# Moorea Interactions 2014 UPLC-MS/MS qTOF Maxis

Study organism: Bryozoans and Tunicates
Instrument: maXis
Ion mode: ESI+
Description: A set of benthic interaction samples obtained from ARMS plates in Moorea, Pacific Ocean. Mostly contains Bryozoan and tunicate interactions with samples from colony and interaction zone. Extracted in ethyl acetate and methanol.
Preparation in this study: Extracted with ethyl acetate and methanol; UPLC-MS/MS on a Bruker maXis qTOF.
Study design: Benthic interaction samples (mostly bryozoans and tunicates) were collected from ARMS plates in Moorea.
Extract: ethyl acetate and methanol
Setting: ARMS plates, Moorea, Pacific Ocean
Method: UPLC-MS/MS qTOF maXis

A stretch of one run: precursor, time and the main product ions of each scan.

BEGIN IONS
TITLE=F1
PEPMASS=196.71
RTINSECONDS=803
49.48 38
91.89 36
94.79 34
100.77 50
106.82 40
115.79 42
116.74 31
116.79 31
118.12 38
120.76 47
134.73 40
138.74 41
153.27 38
156.71 43
157.71 36
170.69 100
174.70 41
194.67 40
END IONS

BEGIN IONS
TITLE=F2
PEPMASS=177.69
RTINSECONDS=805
51.43 50
56.90 46
97.83 39
116.29 56
116.74 52
119.87 54
122.75 70
125.88 54
130.75 60
132.88 21
138.74 100
140.74 88
141.73 53
152.71 63
154.71 51
157.72 28
168.66 49
172.11 6
END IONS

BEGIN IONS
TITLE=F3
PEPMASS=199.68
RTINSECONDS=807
59.36 28
64.06 23
74.18 29
86.91 28
107.89 23
120.76 30
121.67 30
122.75 44
127.14 3
128.19 27
134.64 25
138.74 44
138.97 11
139.09 8
139.84 9
142.02 7
156.72 100
157.71 42
158.72 39
160.72 25
174.70 34
176.15 6
176.69 44
188.68 29
192.67 36
END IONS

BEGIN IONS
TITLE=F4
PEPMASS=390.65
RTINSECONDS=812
148.78 100
180.83 47
200.78 52
203.72 56
258.69 41
264.45 40
276.66 39
276.70 41
278.66 45
278.70 51
292.43 47
299.45 74
304.41 41
316.36 39
317.90 76
329.86 50
330.84 51
336.37 41
338.36 48
347.35 48
350.70 48
359.30 40
365.27 45
368.38 47
388.26 46
388.56 47
388.62 48
388.67 39
END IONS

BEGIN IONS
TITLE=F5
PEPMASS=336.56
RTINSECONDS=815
134.73 42
164.67 38
180.09 32
181.74 40
206.69 42
212.56 38
223.76 33
223.84 13
224.52 51
230.56 54
232.59 37
238.56 43
239.54 49
246.54 44
249.17 15
257.56 42
258.49 100
276.46 65
282.95 15
283.94 21
293.13 30
294.44 66
297.26 12
299.92 37
319.43 40
326.69 30
END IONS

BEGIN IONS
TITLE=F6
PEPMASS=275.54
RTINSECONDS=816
58.98 27
77.00 8
85.12 12
85.19 23
102.81 23
128.74 20
130.80 19
134.73 19
180.04 20
194.14 12
198.61 100
201.60 22
203.62 16
204.06 15
206.09 21
206.73 17
208.59 22
216.59 60
230.56 17
232.99 11
234.57 77
234.78 15
235.58 20
245.00 17
252.56 26
261.66 18
266.01 24
END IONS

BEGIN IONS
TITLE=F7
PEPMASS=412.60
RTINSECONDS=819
111.21 46
172.56 46
256.47 40
257.95 36
266.57 49
275.46 48
290.38 38
290.43 32
302.70 39
309.74 41
314.34 50
316.34 56
316.86 45
320.33 32
328.35 43
334.32 37
338.37 43
340.68 38
344.33 40
350.32 41
352.31 85
359.81 46
361.45 40
363.80 40
370.29 100
372.28 49
372.75 34
378.27 44
END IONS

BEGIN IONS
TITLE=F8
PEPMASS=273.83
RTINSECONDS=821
69.35 34
94.31 41
95.93 29
112.74 45
118.05 37
123.93 30
136.88 29
174.67 36
183.00 27
183.60 49
191.64 47
198.61 100
201.71 46
216.11 34
216.59 57
221.12 12
234.42 37
234.53 45
234.57 71
234.84 23
234.99 11
235.23 16
235.58 48
242.53 34
245.51 35
252.56 68
255.08 13
261.12 16
END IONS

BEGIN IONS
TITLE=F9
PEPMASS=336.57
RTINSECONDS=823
223.77 33
225.54 44
252.43 32
258.48 80
261.50 32
265.48 30
270.53 39
274.77 39
276.37 41
276.46 91
277.48 33
280.42 39
286.48 34
287.46 46
294.44 100
294.73 34
295.44 75
296.44 32
297.42 38
297.83 28
END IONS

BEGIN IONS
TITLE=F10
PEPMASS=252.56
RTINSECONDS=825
89.15 24
95.01 26
100.81 30
109.91 19
118.75 22
133.75 22
152.80 30
162.04 19
164.66 31
167.16 22
185.74 27
186.62 31
190.11 17
198.61 24
199.66 29
200.61 29
207.23 3
216.61 24
218.60 28
234.11 29
234.58 100
235.77 5
239.53 34
243.03 35
243.21 4
252.55 27
END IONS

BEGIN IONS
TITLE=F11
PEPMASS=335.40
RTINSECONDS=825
122.88 26
124.86 40
129.75 26
161.75 28
224.52 37
242.54 33
254.47 24
258.49 100
260.48 26
276.46 61
277.46 28
286.44 34
286.52 23
291.57 41
294.44 69
296.44 31
300.42 21
312.43 23
316.36 35
335.40 28
END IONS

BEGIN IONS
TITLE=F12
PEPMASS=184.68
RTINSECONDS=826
96.82 47
97.83 33
116.79 39
120.76 38
125.73 39
128.76 39
133.77 42
134.72 51
138.72 47
138.74 33
142.75 100
152.71 33
156.73 43
159.72 39
169.63 45
174.70 33
END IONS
